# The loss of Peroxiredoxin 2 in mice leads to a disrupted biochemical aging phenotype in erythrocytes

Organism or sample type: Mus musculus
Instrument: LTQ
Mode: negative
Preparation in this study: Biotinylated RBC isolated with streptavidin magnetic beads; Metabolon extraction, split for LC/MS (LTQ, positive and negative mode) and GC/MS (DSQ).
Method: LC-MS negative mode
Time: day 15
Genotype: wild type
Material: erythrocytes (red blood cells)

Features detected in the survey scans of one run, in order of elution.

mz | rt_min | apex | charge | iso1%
506.4 | 5.83 | 1.3e4 | - | -
762.5 | 5.83 | 1.2e4 | - | -
233.2 | 5.83 | 1.2e4 | - | -
710.3 | 5.83 | 1.1e4 | - | -
212.2 | 5.83 | 1.1e4 | - | -
120.2 | 5.83 | 1.0e4 | - | -
664.7 | 5.83 | 9.6e3 | - | -
444.3 | 5.83 | 8.9e3 | - | -
890.3 | 5.83 | 8.2e3 | - | -
357.4 | 5.83 | 7.1e3 | - | -
558.6 | 5.83 | 5.0e3 | - | -
781.4 | 5.83 | 3.5e3 | 1 | 71
869.2 | 5.83 | 3.4e3 | - | -
431.3 | 5.83 | 9.2e3 | - | -
748.6 | 5.83 | 8.7e3 | - | -
419.7 | 5.83 | 7.2e3 | - | -
707.5 | 5.83 | 6.2e3 | - | -
612.0 | 5.83 | 5.8e3 | - | -
708.5 | 5.83 | 5.8e3 | - | -
901.7 | 5.83 | 5.7e3 | - | -
240.3 | 5.83 | 5.5e3 | - | -
382.4 | 5.83 | 5.4e3 | - | -
275.2 | 5.83 | 5.2e3 | - | -
570.9 | 5.83 | 3.8e3 | - | -
779.2 | 5.84 | 1.2e4 | - | -
848.2 | 5.84 | 1.2e4 | - | -
464.6 | 5.84 | 1.1e4 | - | -
197.3 | 5.84 | 1.0e4 | - | -
826.4 | 5.84 | 7.9e3 | - | -
369.3 | 5.84 | 7.3e3 | - | -
695.7 | 5.84 | 6.7e3 | - | -
461.4 | 5.84 | 6.2e3 | - | -
194.2 | 5.84 | 6.0e3 | - | -
520.5 | 5.84 | 5.7e3 | - | -
610.2 | 5.84 | 4.6e3 | - | -
689.8 | 5.84 | 4.6e3 | - | -
596.1 | 5.84 | 4.5e3 | - | -
579.6 | 5.84 | 4.5e3 | - | -
271.3 | 5.85 | 1.3e4 | - | -
747.5 | 5.85 | 1.0e4 | - | -
